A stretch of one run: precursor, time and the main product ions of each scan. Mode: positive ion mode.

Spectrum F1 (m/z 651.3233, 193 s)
71.018;0.04,
88.996;0.08,
95.022;0.10,
113.034;0.70,
114.038;0.05,
131.047;1.00,
132.050;0.09,
149.059;0.06,
201.095;0.06,
225.096;0.15,
243.108;0.26,
261.119;0.17,
355.166;0.09,
373.178;0.09,
648.261;0.05

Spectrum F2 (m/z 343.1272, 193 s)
113.036;0.05,
127.013;0.05,
167.011;0.04,
171.012;0.03,
183.046;0.03,
222.969;0.03,
229.052;0.70,
230.052;0.06,
239.074;0.04,
239.097;0.03,
299.040;0.03,
343.126;1.00

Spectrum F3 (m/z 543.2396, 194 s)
113.034;0.03,
135.019;0.02,
153.032;0.03,
171.043;0.09,
223.042;0.02,
265.092;0.06,
283.103;0.18,
284.105;0.02,
301.115;0.38,
302.118;0.05,
353.112;0.04,
395.161;0.20,
396.165;0.05,
431.183;0.43,
432.188;0.09,
433.188;0.02,
543.239;1.00

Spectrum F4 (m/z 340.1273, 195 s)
169.026;0.10,
194.061;1.00,
195.045;0.08,
195.063;0.06,
255.071;0.29,
280.102;0.55,
281.107;0.06,
340.128;0.37

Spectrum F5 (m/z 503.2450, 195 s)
88.994;0.10,
95.023;0.10,
98.949;0.14,
113.034;1.00,
114.039;0.14,
131.047;0.35,
132.053;0.10,
195.043;0.12,
203.034;0.08,
213.056;0.16,
227.072;0.14,
233.045;0.12,
243.109;0.19,
247.031;0.10,
255.070;0.07,
269.086;0.07,
281.083;0.07,
299.096;0.46,
300.102;0.11,
313.082;0.07,
313.115;0.59,
314.116;0.09,
341.111;0.10,
355.124;0.08,
399.154;0.37,
443.148;0.08,
485.151;0.07,
501.194;0.21

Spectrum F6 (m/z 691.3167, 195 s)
113.034;0.05,
131.048;0.06,
238.057;0.03,
241.058;0.03,
283.103;0.06,
299.097;0.03,
301.115;0.06,
357.144;0.05,
357.215;0.06,
371.124;0.04,
391.204;0.03,
395.165;0.03,
413.171;0.20,
414.179;0.06,
429.172;0.08,
431.186;0.13,
432.186;0.07,
445.144;0.04,
459.186;0.04,
489.157;0.03,
543.237;0.10,
544.244;0.05,
559.229;0.05,
561.250;0.11,
631.262;0.06,
632.259;0.02,
689.300;0.58,
691.315;1.00

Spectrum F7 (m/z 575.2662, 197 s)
113.034;0.38,
131.047;0.28,
147.009;0.11,
159.029;0.36,
168.034;0.66,
177.040;0.14,
187.007;0.08,
194.033;0.21,
203.040;0.09,
215.059;0.44,
224.064;1.00,
229.022;0.22,
233.070;0.17,
238.063;0.12,
247.035;0.44,
265.045;0.12,
280.094;0.21,
289.101;0.55,
299.070;0.13,
317.081;0.44,
318.084;0.09,
335.092;0.28,
354.134;0.57,
355.138;0.13,
359.092;0.10,
429.137;0.15,
447.147;0.25,
575.264;0.25

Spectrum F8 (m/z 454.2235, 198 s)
69.003;0.13,
87.015;0.10,
113.034;0.04,
143.048;0.96,
144.052;0.07,
155.049;0.20,
161.027;0.06,
161.060;0.12,
173.061;0.07,
183.044;0.23,
185.062;0.15,
195.044;0.30,
211.080;0.05,
213.057;0.41,
229.091;0.14,
238.062;0.09,
269.086;1.00,
299.099;0.58,
355.128;0.91

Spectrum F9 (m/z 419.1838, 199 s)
69.003;0.10,
87.016;0.13,
112.006;0.05,
113.034;0.19,
121.007;0.06,
131.047;0.10,
143.048;1.00,
144.053;0.14,
147.008;0.10,
150.023;0.05,
159.028;0.08,
160.992;0.06,
168.034;0.14,
168.996;0.06,
177.040;0.06,
187.007;0.06,
205.024;0.15,
213.025;0.05,
215.061;0.05,
224.063;0.09,
229.022;0.08,
229.065;0.04,
233.111;0.04,
247.033;0.17,
265.045;0.07,
299.072;0.04,
317.082;0.14,
335.093;0.15

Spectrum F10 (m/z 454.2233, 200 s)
87.016;0.08,
113.034;0.08,
143.048;0.49,
144.052;0.05,
155.048;0.12,
161.060;0.06,
183.045;0.15,
185.062;0.05,
195.045;0.18,
211.079;0.05,
213.057;0.55,
229.091;0.08,
265.091;0.07,
269.087;1.00,
283.102;0.06,
299.098;0.48,
343.126;0.26,
355.127;0.68,
395.164;0.09

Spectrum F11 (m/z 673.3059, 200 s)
113.035;0.01,
131.046;0.01,
153.031;0.01,
171.043;0.02,
265.092;0.02,
283.103;0.08,
284.108;0.01,
301.114;0.13,
302.118;0.01,
353.111;0.01,
377.151;0.01,
383.124;0.01,
395.161;0.12,
396.164;0.02,
413.173;0.06,
414.177;0.01,
431.183;0.16,
432.186;0.03,
525.228;0.09,
526.231;0.02,
561.250;0.22,
562.254;0.06,
563.252;0.01,
673.305;1.00

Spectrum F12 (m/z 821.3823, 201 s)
113.034;0.01,
131.047;0.03,
243.108;0.01,
283.102;0.02,
301.115;0.01,
413.172;0.04,
414.176;0.01,
431.184;0.05,
432.187;0.01,
459.178;0.01,
543.239;0.05,
544.244;0.01,
561.251;0.05,
562.252;0.01,
673.305;0.02,
674.310;0.01,
691.317;0.02,
692.320;0.01,
819.370;0.01,
821.382;1.00

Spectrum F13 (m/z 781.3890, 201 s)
88.995;0.05,
95.022;0.06,
113.034;0.46,
114.038;0.04,
131.047;1.00,
132.050;0.07,
149.059;0.06,
201.095;0.05,
225.096;0.19,
243.108;0.39,
244.111;0.06,
261.120;0.21,
355.166;0.14,
373.178;0.12,
485.235;0.06,
503.245;0.06,
778.324;0.16,
779.328;0.05

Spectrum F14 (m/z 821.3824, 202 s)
113.034;0.01,
131.047;0.03,
243.108;0.01,
261.119;0.01,
283.104;0.02,
301.114;0.02,
413.172;0.05,
414.177;0.01,
431.184;0.08,
432.188;0.01,
459.179;0.01,
487.173;0.01,
543.241;0.05,
544.245;0.02,
561.250;0.06,
562.251;0.02,
673.306;0.03,
674.310;0.01,
691.318;0.04,
692.321;0.01,
819.367;0.03,
821.382;1.00

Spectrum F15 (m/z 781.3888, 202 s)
88.996;0.05,
95.021;0.05,
113.034;0.51,
131.047;1.00,
132.050;0.06,
149.059;0.06,
225.097;0.16,
243.108;0.37,
244.111;0.05,
261.120;0.36,
262.123;0.05,
337.156;0.04,
355.167;0.16,
356.169;0.04,
373.178;0.14,
485.234;0.06,
503.245;0.06,
778.327;0.12

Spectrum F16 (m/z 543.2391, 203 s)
71.019;0.05,
88.995;0.13,
95.022;0.10,
113.034;0.68,
131.046;0.44,
153.030;0.05,
155.048;0.05,
168.035;0.05,
185.062;0.04,
203.068;0.05,
224.064;0.05,
225.101;0.07,
229.021;0.04,
243.110;0.10,
247.036;0.13,
265.041;0.05,
283.104;0.31,
284.106;0.04,
315.066;0.06,
316.069;0.04,
333.075;0.07,
337.153;0.06,
385.140;0.07,
401.106;0.06,
413.172;0.25,
414.177;0.04,
541.236;0.05,
543.238;1.00

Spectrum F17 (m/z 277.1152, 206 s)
69.003;0.25,
87.016;1.00,
88.019;0.05,
105.027;0.11,
155.049;0.07,
173.062;0.06

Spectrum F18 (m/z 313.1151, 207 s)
127.013;0.03,
209.061;0.67,
210.066;0.06,
213.057;0.38,
214.060;0.04,
313.115;1.00

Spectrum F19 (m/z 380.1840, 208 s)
69.003;0.59,
87.016;1.00,
100.965;0.06,
105.028;0.33,
124.967;0.07,
131.046;0.08,
142.979;0.17,
155.049;0.93,
156.052;0.07,
160.992;0.15,
173.061;0.68,
174.064;0.06,
179.004;0.10,
187.010;0.10,
191.073;0.24,
195.045;0.06,
197.016;0.05,
205.022;0.07,
213.056;0.07,
223.032;0.05,
229.022;0.28,
247.034;0.42,
259.102;0.08,
265.047;0.19,
281.089;0.07,
299.099;0.07,
315.065;0.10,
333.076;0.11

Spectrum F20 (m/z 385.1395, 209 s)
127.012;0.03,
195.045;0.45,
196.049;0.04,
213.057;0.59,
214.059;0.04,
281.087;0.64,
282.090;0.07,
299.099;0.63,
300.102;0.07,
385.139;1.00

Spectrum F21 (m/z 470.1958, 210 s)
194.061;0.87,
195.045;0.25,
196.050;0.04,
213.057;0.21,
280.103;0.93,
281.091;0.20,
299.099;0.49,
300.102;0.07,
366.144;0.44,
367.147;0.08,
385.139;0.23,
386.143;0.05,
470.196;1.00

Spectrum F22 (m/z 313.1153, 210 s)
93.042;0.03,
133.079;0.03,
209.061;0.68,
210.067;0.04,
213.056;0.42,
313.115;1.00

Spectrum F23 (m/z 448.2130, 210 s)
69.003;0.45,
70.006;0.06,
86.031;0.20,
86.068;0.24,
87.017;0.27,
104.045;0.31,
113.035;0.37,
114.038;0.05,
127.052;0.05,
131.047;0.27,
132.052;0.05,
155.049;1.00,
156.052;0.11,
172.078;0.17,
173.062;0.44,
190.088;0.19,
191.071;0.05,
195.047;0.05,
225.099;0.05,
229.024;0.11,
241.092;0.05,
243.107;0.06,
247.034;0.13,
258.119;0.05,
259.106;0.12,
265.046;0.08,
313.116;0.07,
333.076;0.07

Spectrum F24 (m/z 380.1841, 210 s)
69.003;0.58,
87.016;1.00,
105.028;0.30,
131.047;0.06,
142.978;0.08,
155.049;0.97,
156.054;0.06,
160.990;0.06,
173.061;0.80,
174.065;0.05,
179.004;0.09,
187.009;0.04,
191.072;0.26,
195.043;0.11,
213.057;0.11,
229.022;0.20,
241.093;0.05,
247.034;0.21,
259.104;0.06,
265.045;0.13,
281.088;0.13,
299.100;0.06,
313.115;0.06,
315.065;0.08,
333.076;0.11

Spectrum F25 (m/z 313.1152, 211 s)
209.061;0.73,
210.064;0.07,
213.056;0.41,
214.059;0.03,
313.115;1.00

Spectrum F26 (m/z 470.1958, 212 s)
113.034;0.09,
131.046;0.06,
194.061;0.62,
195.045;0.22,
213.056;0.19,
280.103;0.77,
281.089;0.21,
282.090;0.05,
283.103;0.09,
299.099;0.39,
300.104;0.05,
301.111;0.04,
366.145;0.33,
367.148;0.07,
385.141;0.19,
386.141;0.03,
470.195;1.00

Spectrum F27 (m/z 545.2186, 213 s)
183.044;0.04,
195.045;0.11,
213.057;0.10,
269.086;0.29,
270.090;0.04,
281.088;0.14,
282.091;0.02,
299.099;0.28,
300.102;0.04,
355.128;0.40,
356.131;0.07,
385.139;0.19,
386.143;0.04,
441.168;0.26,
442.172;0.07,
545.218;1.00

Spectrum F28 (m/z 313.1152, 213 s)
107.059;0.03,
127.018;0.04,
142.980;0.05,
160.990;0.03,
209.061;0.75,
210.070;0.07,
213.057;0.43,
311.168;0.06,
313.116;1.00

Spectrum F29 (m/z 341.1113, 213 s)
169.027;0.30,
195.045;0.63,
196.048;0.04,
255.070;0.91,
256.074;0.08,
281.087;0.67,
282.091;0.06,
341.111;1.00

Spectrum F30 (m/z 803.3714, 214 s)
113.034;0.08,
131.047;0.07,
195.042;0.06,
229.059;0.04,
238.064;0.04,
243.108;0.05,
281.084;1.00,
282.087;0.08,
413.172;0.05,
431.182;0.05,
542.209;0.24,
542.710;0.15,
543.212;0.05,
691.318;0.07,
803.369;0.75

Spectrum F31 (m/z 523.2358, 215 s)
69.003;0.18,
87.016;0.12,
143.048;1.00,
144.052;0.09,
155.049;0.33,
161.060;0.11,
173.061;0.09,
185.062;0.20,
211.080;0.19,
229.091;0.20

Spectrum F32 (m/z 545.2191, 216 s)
113.034;0.05,
183.044;0.06,
195.045;0.13,
213.057;0.12,
269.087;0.31,
270.090;0.04,
281.088;0.13,
282.091;0.02,
299.099;0.30,
300.102;0.05,
355.128;0.42,
356.132;0.08,
385.140;0.19,
386.143;0.04,
441.168;0.27,
442.172;0.06,
545.218;1.00

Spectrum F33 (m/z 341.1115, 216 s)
142.980;0.05,
169.026;0.35,
195.045;0.81,
196.048;0.05,
255.070;0.97,
256.074;0.07,
281.087;0.67,
282.091;0.06,
341.112;1.00

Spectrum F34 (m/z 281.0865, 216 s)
95.059;0.02,
98.948;0.03,
100.966;0.01,
107.058;0.01,
109.002;0.01,
118.005;0.01,
118.976;0.01,
121.076;0.02,
124.967;0.08,
130.978;0.04,
131.064;0.02,
142.978;0.09,
148.993;0.03,
159.097;0.01,
160.990;0.10,
161.995;0.01,
172.986;0.01,
179.004;0.08,
195.045;0.12,
196.053;0.02,
197.018;0.02,
199.009;0.04,
217.022;0.02,
229.023;0.02,
230.026;0.01,
235.035;0.03,
247.034;0.05,
281.087;1.00

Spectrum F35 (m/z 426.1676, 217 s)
169.027;0.06,
194.061;1.00,
195.046;0.24,
255.070;0.34,
256.074;0.05,
280.103;0.81,
281.092;0.17,
341.112;0.24,
366.144;0.34,
367.149;0.07,
426.167;0.72

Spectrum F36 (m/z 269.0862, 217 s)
98.948;0.06,
142.979;0.04,
169.027;0.19,
209.062;0.52,
210.065;0.03,
269.086;1.00

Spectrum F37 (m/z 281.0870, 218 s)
69.005;0.07,
91.028;0.06,
93.042;0.11,
107.058;0.07,
124.966;0.13,
125.969;0.05,
132.064;0.06,
133.080;0.05,
142.982;0.06,
147.094;0.04,
159.100;0.08,
160.992;0.07,
162.989;0.06,
171.099;0.05,
179.006;0.05,
187.096;0.04,
195.045;1.00,
281.088;0.96

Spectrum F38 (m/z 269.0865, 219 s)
79.025;0.03,
91.026;0.02,
98.947;0.02,
109.075;0.02,
131.059;0.02,
133.077;0.03,
136.040;0.03,
142.978;0.04,
143.064;0.02,
169.027;0.22,
179.000;0.02,
209.061;0.45,
210.062;0.06,
269.087;1.00

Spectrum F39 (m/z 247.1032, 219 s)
69.003;1.00,
87.015;0.11,
93.042;0.06,
95.059;0.05,
101.033;0.32,
102.035;0.04,
105.043;0.07,
129.031;0.09,
185.035;0.04

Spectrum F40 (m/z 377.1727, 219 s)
69.003;0.65,
79.023;0.10,
83.022;0.24,
86.069;0.40,
87.015;1.00,
95.057;0.07,
101.033;0.26,
105.029;0.35,
105.043;0.18,
107.059;0.07,
118.060;0.08,
119.059;0.06,
121.077;0.07,
123.093;0.06,
125.036;0.07,
130.062;0.10,
132.078;0.29,
147.093;0.06,
155.049;0.52,
156.998;0.06,
161.072;0.08,
165.107;0.07,
169.138;0.08,
173.061;0.46,
191.070;0.11,
229.022;0.11,
247.037;0.08,
259.068;0.10

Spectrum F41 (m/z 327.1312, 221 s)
127.013;0.03,
213.056;0.45,
214.059;0.03,
223.078;0.71,
224.082;0.06,
327.131;1.00

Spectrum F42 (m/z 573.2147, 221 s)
195.045;0.07,
211.041;0.04,
213.057;0.15,
223.079;0.11,
281.087;0.10,
297.083;0.17,
299.099;0.11,
315.095;0.08,
327.131;1.00,
328.135;0.17,
383.123;0.20,
401.135;0.14,
469.164;0.12,
487.175;0.11,
573.214;0.73

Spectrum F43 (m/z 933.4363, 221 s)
113.035;0.06,
131.048;0.08,
243.108;0.08,
315.065;0.05,
333.078;0.06,
401.105;0.10,
471.179;0.06,
487.145;1.00,
488.148;0.20,
573.213;0.11,
931.416;0.09,
933.437;0.18

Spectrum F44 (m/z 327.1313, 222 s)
69.001;0.15,
105.043;0.05,
186.126;0.06,
213.057;0.29,
214.063;0.07,
215.045;0.06,
223.078;0.55,
224.077;0.08,
245.086;0.05,
327.132;1.00

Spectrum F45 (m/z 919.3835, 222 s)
155.049;0.06,
259.104;0.04,
281.087;0.08,
299.099;0.07,
367.128;0.07,
385.140;0.07,
471.181;1.00,
472.183;0.67,
473.185;0.12,
487.145;0.09

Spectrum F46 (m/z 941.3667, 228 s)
303.070;0.07,
321.082;0.11,
407.123;0.25,
408.126;0.04,
471.180;0.05,
493.162;1.00,
494.165;0.23,
495.168;0.05

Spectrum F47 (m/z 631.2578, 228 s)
183.044;0.02,
195.045;0.06,
213.057;0.04,
269.087;0.10,
270.090;0.02,
281.088;0.11,
282.091;0.02,
299.099;0.10,
300.103;0.01,
324.104;0.03,
355.128;0.24,
356.131;0.04,
367.129;0.04,
385.140;0.16,
386.143;0.03,
441.168;0.19,
442.173;0.04,
471.180;0.09,
472.184;0.02,
527.208;0.13,
528.211;0.04,
631.258;1.00

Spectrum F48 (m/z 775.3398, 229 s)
209.062;0.06,
213.057;0.06,
295.104;0.11,
299.099;0.05,
399.157;1.00,
400.160;0.35,
401.162;0.06

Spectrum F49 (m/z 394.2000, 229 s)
69.003;0.67,
87.016;0.63,
101.033;0.71,
105.028;0.06,
119.046;0.52,
124.966;0.05,
140.019;0.09,
142.980;0.06,
155.049;1.00,
156.053;0.08,
160.992;0.06,
173.061;0.49,
174.035;0.11,
187.078;0.15,
205.090;0.23,
208.051;0.07,
209.061;0.11,
213.057;0.11,
217.056;0.15,
229.023;0.11,
243.039;0.11,
247.034;0.18,
261.051;0.14,
265.047;0.06,
295.103;0.18,
299.099;0.06,
311.071;0.05,
329.082;0.09

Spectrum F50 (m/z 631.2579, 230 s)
113.035;0.01,
131.047;0.01,
183.044;0.02,
195.045;0.06,
213.057;0.05,
269.087;0.12,
270.090;0.01,
281.088;0.12,
282.091;0.02,
299.100;0.11,
300.103;0.02,
355.128;0.26,
356.132;0.05,
367.128;0.04,
385.140;0.19,
386.142;0.04,
441.168;0.20,
442.172;0.05,
471.180;0.09,
472.182;0.03,
527.207;0.14,
528.212;0.04,
631.257;1.00

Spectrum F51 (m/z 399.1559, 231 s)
195.044;0.17,
209.061;0.54,
210.064;0.05,
213.057;0.48,
214.061;0.04,
295.104;0.82,
296.107;0.11,
299.098;0.39,
300.103;0.05,
399.156;1.00

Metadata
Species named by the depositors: Several mushrooms species
MS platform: impact HD
Study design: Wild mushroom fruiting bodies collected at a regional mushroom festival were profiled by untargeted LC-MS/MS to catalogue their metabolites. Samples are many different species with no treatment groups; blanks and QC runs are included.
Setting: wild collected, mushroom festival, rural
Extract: methanol
Material: mushroom fruiting body tissue
Project: Mount Pisgah Mushrooms 2019 Samples
